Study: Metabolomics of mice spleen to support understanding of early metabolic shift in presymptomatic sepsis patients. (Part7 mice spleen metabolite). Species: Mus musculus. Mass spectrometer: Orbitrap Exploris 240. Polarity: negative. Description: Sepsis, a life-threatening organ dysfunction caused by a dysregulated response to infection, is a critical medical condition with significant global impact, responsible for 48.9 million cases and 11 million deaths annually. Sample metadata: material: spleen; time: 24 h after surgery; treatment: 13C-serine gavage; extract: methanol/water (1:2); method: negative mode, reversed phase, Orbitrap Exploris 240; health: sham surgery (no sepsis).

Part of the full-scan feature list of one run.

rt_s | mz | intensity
528 | 573.218 | 6.6e4
528 | 158.939 | 4.4e4
528 | 470.288 | 2.4e5
528 | 527.275 | 2.0e5
528 | 541.264 | 1.9e5
528 | 421.227 | 1.9e5
528 | 912.508 | 1.8e5
528 | 624.215 | 1.6e5
528 | 725.148 | 1.4e5
528 | 620.223 | 1.3e5
528 | 609.251 | 1.2e5
528 | 203.082 | 1.1e5
528 | 565.239 | 1.1e5
528 | 392.907 | 9.5e4
528 | 185.947 | 8.7e4
528 | 501.202 | 7.4e4
528 | 555.197 | 7.1e4
528 | 677.238 | 7.1e4
528 | 647.132 | 6.7e4
528 | 469.264 | 5.9e4
528 | 574.145 | 5.6e4
528 | 248.922 | 5.0e4
528 | 189.940 | 4.5e4
528 | 293.179 | 4.3e4
528 | 84.991 | 4.3e4
528 | 186.114 | 4.3e4
528 | 649.131 | 4.1e4
528 | 745.225 | 4.1e4
528 | 147.939 | 4.0e4
528 | 600.236 | 4.0e4
529 | 540.234 | 2.6e5
529 | 693.211 | 2.4e5
529 | 579.218 | 2.2e5
529 | 723.482 | 2.1e5
529 | 559.176 | 2.0e5
529 | 559.237 | 1.9e5
529 | 615.268 | 1.8e5
529 | 552.234 | 1.8e5
529 | 403.953 | 1.7e5
529 | 449.279 | 1.5e5
529 | 456.305 | 1.3e5
529 | 255.929 | 1.3e5
529 | 761.198 | 1.2e5
529 | 410.299 | 1.0e5
529 | 110.976 | 1.0e5
529 | 703.166 | 1.0e5
529 | 923.544 | 1.0e5
529 | 913.587 | 9.8e4
529 | 793.137 | 9.3e4
529 | 92.920 | 9.2e4
529 | 755.181 | 9.0e4
529 | 647.206 | 9.0e4
529 | 715.200 | 7.8e4
529 | 692.204 | 7.4e4
529 | 496.284 | 7.2e4
529 | 683.255 | 6.6e4
529 | 687.193 | 6.4e4
529 | 633.226 | 6.0e4
529 | 615.194 | 5.4e4
529 | 141.936 | 4.3e4
529 | 829.186 | 4.2e4
529 | 582.181 | 4.0e4
529 | 444.879 | 3.9e4
529 | 907.128 | 3.6e4
530 | 569.206 | 1.9e5
530 | 390.907 | 1.1e5
530 | 542.248 | 7.6e4
530 | 349.867 | 7.2e4
530 | 393.250 | 6.7e4
530 | 695.138 | 4.6e4
530 | 152.978 | 4.6e4
530 | 562.179 | 4.3e4
530 | 278.890 | 4.3e4
530 | 186.934 | 4.1e4
530 | 340.203 | 3.7e4
530 | 384.873 | 3.5e4
530 | 462.889 | 1.2e5
530 | 455.188 | 6.2e4
530 | 214.926 | 3.8e4
531 | 446.161 | 1.8e5
531 | 436.132 | 1.7e5
531 | 472.109 | 7.1e4
531 | 297.925 | 4.5e4
531 | 204.897 | 3.9e4
532 | 394.152 | 1.2e5
532 | 445.149 | 6.1e4
532 | 459.139 | 4.2e4
532 | 377.161 | 9.2e4
532 | 233.890 | 3.8e4
533 | 624.755 | 3.5e4
534 | 102.934 | 8.3e4
534 | 489.826 | 3.8e4
534 | 209.919 | 4.5e4
534 | 160.893 | 3.8e4
534 | 524.776 | 3.8e4
535 | 187.889 | 3.7e4
535 | 398.887 | 3.5e4
536 | 219.951 | 8.4e4
536 | 237.873 | 5.1e4
536 | 544.998 | 1.1e5
536 | 200.859 | 8.2e4
536 | 600.008 | 7.1e4
536 | 241.914 | 6.4e4
536 | 83.931 | 4.2e4
536 | 126.874 | 3.9e4
536 | 397.138 | 3.9e4
536 | 187.873 | 3.7e4
537 | 223.901 | 1.0e5
537 | 102.934 | 7.3e4
537 | 318.798 | 4.8e4
537 | 263.866 | 3.9e4
537 | 141.913 | 3.6e4
538 | 525.087 | 9.3e4
538 | 212.921 | 4.8e4
538 | 175.962 | 4.7e4
538 | 121.923 | 4.5e4
538 | 518.832 | 4.0e4
538 | 673.742 | 3.7e4
538 | 320.834 | 3.6e4
538 | 447.144 | 1.2e5
538 | 396.146 | 1.1e5
538 | 515.131 | 6.9e4
538 | 593.075 | 6.3e4
538 | 661.062 | 6.2e4
538 | 339.807 | 5.7e4
538 | 216.870 | 4.0e4
539 | 457.099 | 1.1e5
539 | 283.856 | 4.2e4
539 | 184.890 | 4.0e4
540 | 474.192 | 4.0e4
540 | 231.871 | 3.9e4
541 | 219.951 | 9.5e4
541 | 187.889 | 3.8e4
541 | 133.907 | 1.6e5
541 | 330.899 | 3.9e4
541 | 394.817 | 3.9e4
541 | 266.896 | 3.8e4
542 | 163.978 | 4.5e4
543 | 104.929 | 4.0e4
543 | 408.101 | 2.0e5
543 | 418.130 | 1.6e5
543 | 398.072 | 1.2e5
543 | 431.107 | 6.4e4
543 | 410.098 | 5.9e4
543 | 492.166 | 5.3e4
543 | 180.919 | 3.9e4
544 | 421.188 | 8.3e4
544 | 421.079 | 5.7e4
544 | 400.069 | 5.1e4
544 | 438.178 | 4.8e4
544 | 87.925 | 4.4e4
544 | 380.922 | 4.3e4
544 | 355.849 | 4.1e4
544 | 94.917 | 3.9e4
545 | 482.138 | 1.2e5
545 | 738.022 | 7.1e4
545 | 417.208 | 5.5e4
545 | 489.175 | 5.0e4
545 | 510.082 | 4.8e4
545 | 293.179 | 4.4e4
545 | 593.099 | 4.2e4
545 | 508.135 | 3.7e4
545 | 495.116 | 2.4e5
545 | 459.139 | 2.3e5
545 | 514.148 | 1.5e5
545 | 383.221 | 7.5e4
545 | 550.126 | 6.3e4
545 | 434.137 | 5.9e4
545 | 444.166 | 5.7e4
545 | 199.887 | 5.2e4
545 | 455.188 | 5.2e4
545 | 508.086 | 4.6e4
545 | 463.151 | 4.0e4
545 | 480.140 | 3.6e4
545 | 407.879 | 3.6e4
546 | 223.901 | 1.1e5
546 | 515.823 | 4.4e4
546 | 289.895 | 4.3e4
547 | 156.895 | 3.5e4
548 | 532.220 | 6.4e4
548 | 398.887 | 4.5e4
549 | 443.332 | 9.0e4
549 | 522.194 | 3.7e4
549 | 233.890 | 3.6e4
550 | 131.944 | 3.9e4
550 | 147.942 | 3.7e4
550 | 541.824 | 3.7e4
550 | 181.908 | 3.6e4
550 | 173.876 | 3.6e4
551 | 426.829 | 4.7e4
551 | 127.942 | 4.6e4
551 | 489.214 | 1.8e5
551 | 557.202 | 1.1e5
551 | 195.874 | 1.1e5
551 | 506.205 | 1.0e5
551 | 172.894 | 5.9e4
551 | 224.909 | 5.7e4
551 | 567.157 | 5.3e4
551 | 278.890 | 4.0e4
551 | 306.908 | 3.7e4
552 | 220.896 | 9.2e4
552 | 219.951 | 8.5e4
552 | 635.145 | 5.9e4
552 | 271.228 | 3.6e4
552 | 330.899 | 3.6e4
552 | 314.848 | 3.5e4
552 | 582.881 | 3.5e4
553 | 102.934 | 7.1e4
553 | 406.122 | 5.5e4
553 | 416.150 | 4.4e4
553 | 325.907 | 3.8e4
553 | 747.692 | 5.1e4
553 | 257.919 | 3.9e4
553 | 146.884 | 3.7e4
553 | 673.742 | 3.7e4
554 | 474.781 | 3.9e4
554 | 274.960 | 3.8e4
555 | 490.132 | 4.6e4
555 | 389.176 | 4.4e4
555 | 452.108 | 3.7e4
556 | 421.078 | 2.1e5
556 | 709.991 | 1.5e5
556 | 699.962 | 1.0e5
556 | 418.130 | 9.8e4
556 | 373.204 | 9.8e4
556 | 480.103 | 9.0e4
556 | 520.162 | 8.3e4
556 | 510.133 | 7.4e4
556 | 431.108 | 6.8e4
556 | 423.075 | 6.5e4
556 | 564.061 | 5.2e4
556 | 461.178 | 4.3e4
556 | 672.780 | 3.9e4
556 | 187.097 | 3.9e4
557 | 434.049 | 9.0e4
557 | 436.046 | 7.7e4
557 | 402.066 | 6.9e4
557 | 470.074 | 6.3e4
557 | 476.088 | 5.4e4
557 | 171.947 | 5.1e4
557 | 472.072 | 4.7e4
557 | 576.862 | 4.0e4
557 | 396.077 | 3.6e4
557 | 624.755 | 4.4e4
557 | 624.707 | 3.8e4
558 | 515.823 | 3.6e4
559 | 250.145 | 9.5e4
559 | 556.720 | 4.0e4
559 | 579.812 | 3.6e4
559 | 371.292 | 8.3e4
559 | 414.851 | 4.2e4
559 | 541.824 | 4.0e4
560 | 133.907 | 1.3e5
560 | 206.855 | 5.3e4
561 | 302.874 | 4.1e4
561 | 756.740 | 3.6e4
562 | 462.878 | 1.0e5
562 | 294.954 | 5.2e4
562 | 231.871 | 3.9e4
563 | 754.740 | 6.0e4
563 | 573.789 | 4.2e4
563 | 209.919 | 3.8e4
563 | 187.889 | 3.7e4
563 | 539.825 | 3.6e4
565 | 378.157 | 7.5e4
565 | 556.166 | 3.8e4
565 | 451.808 | 3.6e4
565 | 147.939 | 3.5e4
566 | 102.934 | 8.4e4
566 | 564.197 | 7.5e4
566 | 457.298 | 7.0e4
566 | 518.143 | 5.5e4
566 | 554.168 | 5.5e4
566 | 795.087 | 4.5e4
566 | 560.182 | 3.7e4
566 | 502.224 | 1.4e5
566 | 539.102 | 9.8e4
566 | 784.056 | 6.7e4
566 | 520.140 | 5.8e4
566 | 486.161 | 4.9e4
566 | 545.272 | 4.4e4
566 | 544.818 | 4.4e4
567 | 505.173 | 1.4e5
567 | 461.160 | 1.1e5
567 | 410.162 | 1.1e5
567 | 471.115 | 1.0e5
567 | 675.078 | 7.6e4
567 | 607.090 | 6.9e4
567 | 570.211 | 5.8e4
567 | 496.790 | 5.0e4
567 | 529.147 | 5.0e4
567 | 519.778 | 4.0e4
567 | 410.812 | 3.5e4
568 | 794.085 | 1.1e5
568 | 515.202 | 8.4e4
568 | 318.798 | 4.3e4
568 | 455.142 | 4.6e4
568 | 289.895 | 3.9e4
568 | 582.881 | 3.7e4
568 | 796.087 | 3.7e4
568 | 159.887 | 3.7e4
569 | 678.797 | 4.0e4
570 | 573.332 | 1.9e5
570 | 126.874 | 4.1e4
572 | 204.018 | 5.1e4
573 | 617.358 | 1.2e5
573 | 219.951 | 1.1e5
574 | 308.864 | 3.9e4
574 | 102.934 | 7.7e4
574 | 191.932 | 5.5e4
574 | 522.777 | 4.0e4
574 | 608.735 | 3.6e4
575 | 661.385 | 8.1e4
575 | 233.890 | 3.6e4
576 | 666.060 | 6.7e4
576 | 271.874 | 4.0e4
576 | 372.901 | 3.6e4
577 | 223.902 | 1.2e5
577 | 705.410 | 7.3e4
578 | 219.845 | 5.3e4
578 | 507.876 | 4.0e4
579 | 464.803 | 4.7e4
579 | 266.896 | 4.1e4
579 | 527.808 | 4.0e4
579 | 182.902 | 4.0e4
579 | 309.174 | 3.8e4
579 | 162.933 | 3.6e4
580 | 102.934 | 7.0e4
580 | 309.857 | 4.1e4
580 | 793.690 | 3.7e4
580 | 624.755 | 6.0e4
581 | 251.938 | 3.8e4
581 | 672.780 | 3.7e4
582 | 101.981 | 4.4e4
584 | 541.824 | 3.9e4
584 | 582.881 | 3.8e4
585 | 102.933 | 8.0e4
585 | 484.834 | 4.9e4
585 | 186.934 | 3.8e4
586 | 155.897 | 4.7e4
587 | 200.859 | 8.2e4
587 | 464.163 | 4.6e4
587 | 385.163 | 3.8e4
587 | 519.778 | 3.6e4
588 | 223.901 | 1.1e5
588 | 175.961 | 5.4e4
588 | 556.720 | 4.0e4
588 | 309.174 | 4.0e4
589 | 102.934 | 7.4e4
589 | 188.888 | 3.9e4
589 | 793.690 | 3.5e4
590 | 390.873 | 4.0e4
591 | 147.947 | 5.9e4
593 | 219.951 | 1.1e5
593 | 102.934 | 8.1e4
593 | 657.749 | 5.3e4
593 | 238.859 | 5.1e4
593 | 594.838 | 3.6e4
594 | 221.843 | 4.6e4
595 | 327.906 | 3.9e4
595 | 414.851 | 3.8e4
596 | 241.914 | 7.3e4
596 | 454.134 | 3.6e4
597 | 83.931 | 5.6e4
597 | 174.951 | 4.9e4
597 | 201.867 | 4.8e4
597 | 256.868 | 4.2e4
597 | 678.797 | 3.9e4
597 | 464.164 | 3.8e4
597 | 165.894 | 3.5e4
597 | 209.919 | 4.1e4
597 | 274.960 | 3.9e4
597 | 407.879 | 3.6e4
598 | 182.902 | 4.3e4
598 | 308.863 | 4.3e4
599 | 610.810 | 5.3e4
599 | 489.825 | 4.9e4
599 | 690.750 | 3.6e4
599 | 596.010 | 1.9e5
599 | 619.017 | 5.4e4
599 | 159.887 | 3.6e4
599 | 330.899 | 3.6e4
599 | 320.834 | 3.6e4
600 | 212.920 | 4.7e4
600 | 669.750 | 4.0e4
600 | 176.949 | 3.8e4
600 | 343.893 | 3.6e4
601 | 357.922 | 4.2e4
601 | 114.949 | 4.1e4
601 | 173.876 | 4.0e4
601 | 156.895 | 3.9e4
601 | 588.331 | 1.3e5
601 | 380.922 | 4.4e4
602 | 407.187 | 1.5e5
602 | 564.331 | 6.0e4
602 | 485.131 | 5.8e4
603 | 102.933 | 7.0e4
603 | 299.096 | 5.4e4
603 | 475.175 | 5.1e4
603 | 380.070 | 5.0e4
